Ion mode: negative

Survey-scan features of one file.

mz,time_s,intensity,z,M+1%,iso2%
439.664,326,1.7e1,-,-,-
248.929,327,3.1e1,-,-,-
418.782,327,2.6e1,-,-,-
166.888,327,1.9e1,-,-,-
300.782,328,4.0e1,-,-,-
246.845,328,2.7e1,-,-,-
184.886,328,1.5e1,-,-,-
101.964,328,1.5e1,-,-,-
299.780,329,3.2e1,-,-,-
528.687,329,1.1e1,-,-,-
429.792,330,2.5e1,-,-,-
243.854,330,1.8e1,-,-,-
392.800,330,1.7e1,-,-,-
357.702,330,1.0e1,-,-,-
301.779,332,3.8e1,-,-,-
244.848,333,4.0e1,-,-,-
238.861,333,2.8e1,-,-,-
849.132,334,3.0e1,-,-,-
246.854,334,2.9e1,-,-,-
246.931,334,2.8e1,-,-,-
316.750,334,1.8e1,-,-,-
449.672,334,1.4e1,-,-,-
176.851,334,1.2e1,-,-,-
471.101,335,3.0e1,-,-,-
244.855,335,2.6e1,-,-,-
605.620,335,1.4e1,-,-,-
300.778,336,3.7e1,-,-,-
299.777,336,3.1e1,-,-,-
358.711,336,1.9e1,-,-,-
247.930,336,1.4e1,-,-,-
102.928,336,1.4e1,-,-,-
250.934,337,3.1e1,-,-,-
401.797,337,2.4e1,-,-,-
527.702,337,1.6e1,-,-,-
180.940,337,1.6e1,-,-,-
148.895,338,2.5e1,-,-,-
365.720,338,2.4e1,-,-,-
366.716,338,2.2e1,-,-,-
102.964,338,1.2e1,-,-,-
454.665,339,1.7e1,-,-,-
303.778,340,4.1e1,-,-,-
362.717,340,3.6e1,-,-,-
243.851,340,2.6e1,-,-,-
163.885,340,2.0e1,-,-,-
166.889,340,1.7e1,-,-,-
496.712,341,2.1e1,-,-,-
301.775,342,3.4e1,-,-,-
248.934,342,3.2e1,-,-,-
190.882,342,2.9e1,-,-,-
429.787,342,2.8e1,-,-,-
187.884,342,1.9e1,-,-,-
602.249,343,3.5e1,-,-,-
246.848,343,3.3e1,-,-,-
390.801,343,2.8e1,-,-,-
340.850,343,1.9e1,-,-,-
101.962,343,1.6e1,-,-,-
216.822,343,1.5e1,-,-,-
374.707,343,1.2e1,-,-,-
336.791,343,1.1e1,-,-,-
661.022,344,2.2e1,-,-,-
361.705,344,2.0e1,-,-,-
236.864,344,1.9e1,-,-,-
184.885,345,1.8e1,-,-,-
448.662,346,1.9e1,-,-,-
217.821,346,1.9e1,-,-,-
357.721,346,1.1e1,-,-,-
363.714,347,3.1e1,-,-,-
188.881,347,1.8e1,-,-,-
451.651,347,1.7e1,-,-,-
359.701,347,1.4e1,-,-,-
301.778,348,3.3e1,-,-,-
246.929,348,2.3e1,-,-,-
473.104,348,2.3e1,-,-,-
102.932,348,2.3e1,-,-,-
298.791,349,2.8e1,-,-,-
450.668,349,2.5e1,-,-,-
863.169,349,1.9e1,-,-,-
390.780,351,1.8e1,-,-,-
262.813,353,1.4e1,-,-,-
912.107,354,3.6e1,-,-,-
767.262,354,2.5e1,-,-,-
768.217,354,1.9e1,-,-,-
204.883,354,1.2e1,-,-,-
737.491,355,4.1e1,-,-,-
928.097,355,3.4e1,-,-,-
785.193,355,3.2e1,-,-,-
250.937,355,3.0e1,-,-,-
299.786,355,2.5e1,-,-,-
746.239,356,4.2e1,-,-,-
1001.036,356,2.8e1,-,-,-
244.847,356,2.6e1,-,-,-
200.889,356,1.4e1,-,-,-
248.929,357,3.3e1,-,-,-
202.889,357,2.2e1,-,-,-
344.856,357,2.2e1,-,-,-
166.885,357,2.1e1,-,-,-
236.865,357,1.6e1,-,-,-
216.821,357,1.5e1,-,-,-
247.934,357,1.3e1,-,-,-
270.858,358,2.7e1,-,-,-
412.732,358,1.4e1,-,-,-
366.718,359,2.8e1,-,-,-
238.865,359,2.4e1,-,-,-
217.825,359,1.9e1,-,-,-
174.890,359,1.8e1,-,-,-
363.704,360,2.7e1,-,-,-
176.845,360,1.3e1,-,-,-
356.716,361,1.5e1,-,-,-
270.854,362,2.6e1,-,-,-
484.683,362,2.1e1,-,-,-
218.820,363,2.2e1,-,-,-
187.882,363,2.0e1,-,-,-
533.715,363,1.3e1,-,-,-
448.670,364,2.4e1,-,-,-
340.849,364,1.9e1,-,-,-
437.666,364,1.6e1,-,-,-
303.771,365,3.7e1,-,-,-
344.842,365,2.7e1,-,-,-
188.880,365,1.7e1,-,-,-
190.880,366,3.0e1,-,-,-
309.777,366,2.3e1,-,-,-
357.702,366,1.2e1,-,-,-
368.715,367,2.2e1,-,-,-
239.862,367,1.4e1,-,-,-
301.777,368,3.7e1,-,-,-
220.823,368,3.2e1,-,-,-
243.856,368,2.1e1,-,-,-
115.917,368,1.9e1,-,-,-
216.821,368,1.8e1,-,-,-
217.819,369,1.7e1,-,-,-
270.858,370,2.3e1,-,-,-
640.640,370,1.6e1,-,-,-
634.593,370,1.4e1,-,-,-
262.819,371,1.7e1,-,-,-
589.586,371,1.6e1,-,-,-
246.848,372,2.7e1,-,-,-
527.695,372,2.2e1,-,-,-
101.964,372,1.7e1,-,-,-
192.880,372,1.3e1,-,-,-
250.934,373,3.2e1,-,-,-
184.886,373,1.7e1,-,-,-
448.685,374,2.2e1,-,-,-
457.766,374,1.6e1,-,-,-
479.675,374,1.5e1,-,-,-
374.722,374,1.3e1,-,-,-
381.696,374,1.0e1,-,-,-
104.926,375,1.2e1,-,-,-
247.810,375,1.0e1,-,-,-
340.847,377,1.9e1,-,-,-
316.755,377,1.1e1,-,-,-
295.796,378,1.7e1,-,-,-
344.812,378,1.0e1,-,-,-
148.900,379,2.4e1,-,-,-
188.881,379,1.6e1,-,-,-
291.747,379,1.5e1,-,-,-
176.856,379,1.0e1,-,-,-
189.885,379,1.0e1,-,-,-
202.887,381,2.8e1,-,-,-
418.768,381,2.6e1,-,-,-
137.005,381,2.1e1,-,-,-
186.885,381,1.4e1,-,-,-
246.932,382,2.7e1,-,-,-
365.720,382,2.6e1,-,-,-
163.886,382,1.9e1,-,-,-
634.638,382,1.0e1,-,-,-
532.730,382,9.1e0,-,-,-
445.671,383,1.7e1,-,-,-
243.854,383,1.6e1,-,-,-
248.849,384,2.1e1,-,-,-
214.828,384,1.9e1,-,-,-
675.605,384,1.3e1,-,-,-
244.856,385,2.3e1,-,-,-
296.783,385,2.1e1,-,-,-
309.780,385,2.0e1,-,-,-
187.886,385,1.9e1,-,-,-
450.669,385,1.8e1,-,-,-
481.672,385,8.1e0,-,-,-
248.931,386,3.2e1,-,-,-
242.856,387,3.0e1,-,-,-
531.684,387,2.1e1,-,-,-
102.932,388,2.5e1,-,-,-
204.879,388,1.2e1,-,-,-
140.894,389,2.7e1,-,-,-
358.716,389,1.9e1,-,-,-
136.888,389,9.0e0,-,-,-
240.864,390,3.1e1,-,-,-
248.858,390,1.4e1,-,-,-
204.885,390,1.0e1,-,-,-
160.932,390,9.7e0,-,-,-
246.848,391,3.3e1,-,-,-
238.864,391,1.6e1,-,-,-
439.673,391,1.4e1,-,-,-
314.761,391,1.3e1,-,-,-
102.964,391,1.3e1,-,-,-
368.728,392,2.0e1,-,-,-
237.863,392,1.7e1,-,-,-
309.772,393,2.3e1,-,-,-
216.820,393,1.7e1,-,-,-
357.715,393,1.3e1,-,-,-
247.813,393,1.3e1,-,-,-
234.865,393,1.2e1,-,-,-
475.794,393,1.0e1,-,-,-
735.271,393,8.1e0,-,-,-
429.791,394,2.9e1,-,-,-
248.936,394,2.6e1,-,-,-
163.882,395,2.1e1,-,-,-
240.859,396,3.8e1,-,-,-
359.705,396,2.3e1,-,-,-
406.700,396,1.6e1,-,-,-
247.931,396,1.5e1,-,-,-
100.930,397,1.4e1,-,-,-
184.888,398,1.5e1,-,-,-
102.959,398,1.3e1,-,-,-
144.891,399,3.9e1,-,-,-
242.855,399,3.2e1,-,-,-
298.783,399,2.9e1,-,-,-
244.850,399,2.7e1,-,-,-
148.896,400,2.7e1,-,-,-
294.800,400,1.4e1,-,-,-
218.821,401,2.4e1,-,-,-
448.667,401,2.0e1,-,-,-
222.822,402,1.9e1,-,-,-
318.747,402,1.7e1,-,-,-
320.743,402,1.6e1,-,-,-
542.710,402,1.6e1,-,-,-
319.746,402,1.6e1,-,-,-
436.667,402,1.2e1,-,-,-
457.780,402,1.2e1,-,-,-
394.815,403,1.1e1,-,-,-
187.885,404,1.6e1,-,-,-
566.691,404,1.5e1,-,-,-
145.893,405,2.3e1,-,-,-
316.851,405,2.0e1,-,-,-
217.817,405,1.9e1,-,-,-
533.694,405,1.7e1,-,-,-
259.816,405,1.6e1,-,-,-
323.747,405,1.0e1,-,-,-
220.824,406,3.5e1,-,-,-
216.824,406,2.4e1,-,-,-
158.934,406,1.2e1,-,-,-
301.778,407,3.5e1,-,-,-
322.754,407,1.7e1,-,-,-
340.852,408,2.5e1,-,-,-
166.885,408,2.2e1,-,-,-
356.718,408,1.5e1,-,-,-
214.823,408,1.4e1,-,-,-
100.926,408,1.2e1,-,-,-
102.948,409,2.8e1,-,-,-
296.786,409,2.5e1,-,-,-
186.883,409,1.4e1,-,-,-
142.896,410,1.9e1,-,-,-
270.855,411,3.4e1,-,-,-
202.889,411,3.2e1,-,-,-
248.934,411,2.4e1,-,-,-
317.757,411,1.6e1,-,-,-
176.890,411,1.2e1,-,-,-
222.855,411,1.0e1,-,-,-
484.663,411,9.7e0,-,-,-
250.938,412,2.9e1,-,-,-
401.796,412,1.7e1,-,-,-
497.723,412,1.6e1,-,-,-
767.522,412,9.1e0,-,-,-
723.477,412,8.1e0,-,-,-
244.854,413,2.6e1,-,-,-
360.715,413,2.6e1,-,-,-
303.776,414,3.9e1,-,-,-
363.712,414,2.5e1,-,-,-
412.735,414,1.6e1,-,-,-
342.843,415,2.4e1,-,-,-
634.583,415,1.7e1,-,-,-
237.868,415,1.7e1,-,-,-
206.872,415,1.6e1,-,-,-
163.888,415,1.5e1,-,-,-
324.740,415,1.4e1,-,-,-
560.639,415,9.7e0,-,-,-
429.792,416,3.1e1,-,-,-
390.782,416,2.3e1,-,-,-
166.883,416,2.0e1,-,-,-
245.849,416,1.3e1,-,-,-
529.691,417,2.3e1,-,-,-
187.880,417,1.7e1,-,-,-
532.707,417,1.5e1,-,-,-
420.768,417,1.2e1,-,-,-
362.717,418,2.5e1,-,-,-
339.782,418,9.6e0,-,-,-
136.890,418,7.5e0,-,-,-
144.892,419,4.0e1,-,-,-
243.850,419,2.1e1,-,-,-
319.749,419,1.8e1,-,-,-
101.964,420,1.8e1,-,-,-
234.867,420,1.8e1,-,-,-
579.897,420,8.1e0,-,-,-
142.892,421,2.6e1,-,-,-
364.715,422,2.3e1,-,-,-
115.918,422,2.0e1,-,-,-
418.782,423,2.1e1,-,-,-
200.888,423,2.0e1,-,-,-
186.884,423,1.1e1,-,-,-
240.859,424,3.7e1,-,-,-
262.816,424,1.9e1,-,-,-
344.854,424,1.9e1,-,-,-
188.881,424,1.8e1,-,-,-
204.884,425,2.3e1,-,-,-
324.757,425,2.2e1,-,-,-
158.936,425,1.1e1,-,-,-
592.565,427,1.0e1,-,-,-
104.926,428,1.3e1,-,-,-
250.861,428,1.0e1,-,-,-
163.884,429,1.8e1,-,-,-
239.866,429,1.4e1,-,-,-
376.698,429,1.3e1,-,-,-
216.823,429,1.3e1,-,-,-
245.807,429,8.2e0,-,-,-
340.844,430,2.9e1,-,-,-
190.884,430,2.7e1,-,-,-
299.774,430,1.8e1,-,-,-
117.928,430,1.2e1,-,-,-
531.687,431,2.3e1,-,-,-
258.820,431,2.1e1,-,-,-
259.820,431,2.1e1,-,-,-
219.821,431,1.1e1,-,-,-
143.894,432,3.7e1,-,-,-
359.711,432,3.0e1,-,-,-
360.731,432,2.5e1,-,-,-
324.748,432,1.5e1,-,-,-
616.641,432,1.1e1,-,-,-
296.784,433,2.9e1,-,-,-
320.752,433,2.3e1,-,-,-
346.815,433,1.8e1,-,-,-
189.879,433,1.3e1,-,-,-
449.739,433,1.3e1,-,-,-
180.937,433,1.2e1,-,-,-
344.842,434,2.6e1,-,-,-
342.847,434,2.4e1,-,-,-
166.886,434,1.8e1,-,-,-
222.819,434,1.8e1,-,-,-
246.933,434,1.6e1,-,-,-
707.336,434,1.4e1,-,-,-
300.777,435,3.8e1,-,-,-
102.935,435,2.6e1,-,-,-
317.748,435,1.6e1,-,-,-
214.828,435,1.6e1,-,-,-
217.822,435,1.5e1,-,-,-
540.709,435,1.2e1,-,-,-
246.928,436,2.6e1,-,-,-
137.005,436,2.2e1,-,-,-
300.865,436,8.1e0,-,-,-
394.822,436,8.1e0,-,-,-
270.860,437,2.5e1,-,-,-
176.850,437,2.3e1,-,-,-
188.878,437,1.6e1,-,-,-
457.779,437,1.5e1,-,-,-
640.610,437,1.1e1,-,-,-
242.855,438,2.8e1,-,-,-
429.786,438,2.6e1,-,-,-
186.882,438,1.2e1,-,-,-
362.709,439,2.6e1,-,-,-
238.861,439,2.5e1,-,-,-
448.666,439,2.0e1,-,-,-
309.775,439,1.9e1,-,-,-
316.861,439,1.5e1,-,-,-
163.886,440,2.4e1,-,-,-
216.821,440,2.3e1,-,-,-
145.893,440,2.3e1,-,-,-
248.932,440,2.2e1,-,-,-
356.717,440,2.1e1,-,-,-
220.826,441,3.0e1,-,-,-
450.665,441,1.6e1,-,-,-
148.900,442,3.2e1,-,-,-
527.698,442,1.9e1,-,-,-
184.887,442,1.5e1,-,-,-
117.925,442,1.0e1,-,-,-
301.776,443,3.9e1,-,-,-
250.934,443,2.9e1,-,-,-
188.882,443,1.7e1,-,-,-
146.932,443,1.5e1,-,-,-
307.777,444,3.8e1,-,-,-
340.850,445,2.2e1,-,-,-
222.818,445,1.7e1,-,-,-
480.719,445,1.4e1,-,-,-
447.660,445,1.3e1,-,-,-
310.776,446,3.8e1,-,-,-
102.946,446,1.8e1,-,-,-
318.742,446,1.7e1,-,-,-
100.930,446,1.7e1,-,-,-
410.741,446,1.3e1,-,-,-
244.856,447,2.2e1,-,-,-
184.882,447,2.0e1,-,-,-
403.704,447,1.1e1,-,-,-
474.731,447,9.8e0,-,-,-
364.717,448,2.6e1,-,-,-
239.864,448,1.1e1,-,-,-
452.668,449,1.4e1,-,-,-
322.744,450,1.9e1,-,-,-
174.858,450,1.9e1,-,-,-
316.857,450,1.2e1,-,-,-
382.703,450,9.1e0,-,-,-
447.678,451,2.4e1,-,-,-
420.784,451,1.1e1,-,-,-
104.927,451,8.9e0,-,-,-
